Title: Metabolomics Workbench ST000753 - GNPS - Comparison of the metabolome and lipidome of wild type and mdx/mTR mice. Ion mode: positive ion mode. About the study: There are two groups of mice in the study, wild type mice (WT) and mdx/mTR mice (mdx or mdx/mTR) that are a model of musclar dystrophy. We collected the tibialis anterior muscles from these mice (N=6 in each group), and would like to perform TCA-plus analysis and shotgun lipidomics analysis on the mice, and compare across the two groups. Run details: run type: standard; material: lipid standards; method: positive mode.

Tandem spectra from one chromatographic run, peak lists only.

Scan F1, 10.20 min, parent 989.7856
989.7835: 100%
908.5400: 3%
894.5003: 2%
519.1359: 3%
503.0995: 2%
446.1204: 3%
445.1239: 12%
430.0800: 3%
429.0897: 13%
372.1022: 6%
371.1018: 24%
356.0763: 6%
355.0686: 21%
341.0230: 4%
297.0829: 3%
281.0534: 8%
266.9984: 4%
223.0638: 2%

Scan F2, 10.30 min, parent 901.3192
901.3182: 100%
614.8908: 1%
613.8871: 10%
612.8853: 17%
611.8813: 1%
598.8682: 1%
597.8626: 18%
596.8566: 31%
595.8514: 2%

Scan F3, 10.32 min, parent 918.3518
918.3497: 100%
614.8964: 11%
613.8904: 66%
612.8849: 10%

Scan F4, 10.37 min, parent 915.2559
912.4098: 3%
614.8928: 6%
613.8906: 34%
612.8844: 72%
611.8784: 100%
610.8717: 98%
609.8660: 15%

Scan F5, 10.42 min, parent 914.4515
911.4056: 2%
614.8924: 4%
613.8915: 24%
612.8851: 54%
611.8786: 83%
610.8729: 100%
609.8660: 91%
608.8597: 12%

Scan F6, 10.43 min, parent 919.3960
916.4202: 4%
615.9025: 21%
614.8951: 100%
613.8914: 77%
612.8874: 13%

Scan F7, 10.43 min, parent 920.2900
917.3838: 3%
616.9008: 7%
615.8975: 100%
614.8953: 91%
613.8909: 43%
612.8861: 3%

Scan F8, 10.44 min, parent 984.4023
984.3948: 100%
925.2886: 1%
924.3136: 13%
430.0952: 1%
88.1126: 7%
86.0700: 1%

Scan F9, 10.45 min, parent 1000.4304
1000.4268: 100%
997.1768: 1%
983.3173: 1%
965.6319: 1%
956.2601: 2%
940.4974: 1%
918.2808: 14%
915.2816: 2%
614.8966: 3%
613.9053: 1%
613.8741: 1%
102.1292: 5%
100.1128: 2%

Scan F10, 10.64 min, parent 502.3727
502.3719: 100%
485.3924: 4%
485.3487: 46%
467.3985: 4%
442.1740: 1%
359.2065: 13%
335.2508: 2%
301.1396: 1%
291.2338: 11%
247.2041: 7%
177.1151: 2%
165.1026: 2%
165.0925: 1%
165.0866: 1%
133.0838: 5%
121.0625: 1%
89.0583: 2%
88.1138: 5%

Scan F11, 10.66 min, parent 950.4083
950.4089: 100%
646.9498: 3%
645.9463: 36%
644.9399: 3%
614.8966: 2%
613.8904: 18%
612.8807: 1%

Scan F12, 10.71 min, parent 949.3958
949.4045: 100%
932.6834: 1%
889.5591: 1%
889.4260: 2%
845.3736: 1%
646.9471: 3%
645.9620: 8%
645.9390: 5%
644.9385: 21%
643.9209: 1%
614.9152: 2%
614.8678: 1%
613.9036: 4%
613.8843: 2%
613.8568: 1%
612.9106: 4%
612.8840: 6%
612.8493: 1%

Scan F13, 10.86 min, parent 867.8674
865.0494: 4%
582.4792: 2%
582.1185: 5%
580.5357: 100%
579.5319: 72%
578.6888: 3%
253.2521: 4%

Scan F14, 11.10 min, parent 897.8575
897.8541: 100%
894.9963: 1%
610.5734: 17%
609.5714: 21%
608.5667: 10%
607.5633: 2%
582.5433: 7%
581.5401: 10%
580.5403: 5%
579.5397: 1%

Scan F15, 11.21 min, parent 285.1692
285.1670: 100%
267.1873: 2%
229.1023: 26%
226.9955: 11%
184.1014: 2%
181.0105: 5%
155.0346: 12%
142.0852: 4%
138.9665: 4%
88.1148: 7%
84.0808: 2%
59.0657: 3%

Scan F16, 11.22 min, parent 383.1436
383.1442: 12%
301.1415: 100%

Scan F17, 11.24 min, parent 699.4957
699.4892: 100%
697.2532: 1%
601.5152: 18%
579.5349: 11%
357.2739: 1%

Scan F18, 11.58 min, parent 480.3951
480.3938: 100%
463.3809: 7%
462.2511: 8%
445.3637: 2%
420.1881: 2%
372.9690: 4%
297.0931: 1%
167.9937: 12%
90.1188: 2%
89.1162: 27%
88.1124: 71%

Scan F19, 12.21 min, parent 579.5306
579.5350: 12%
301.1409: 100%
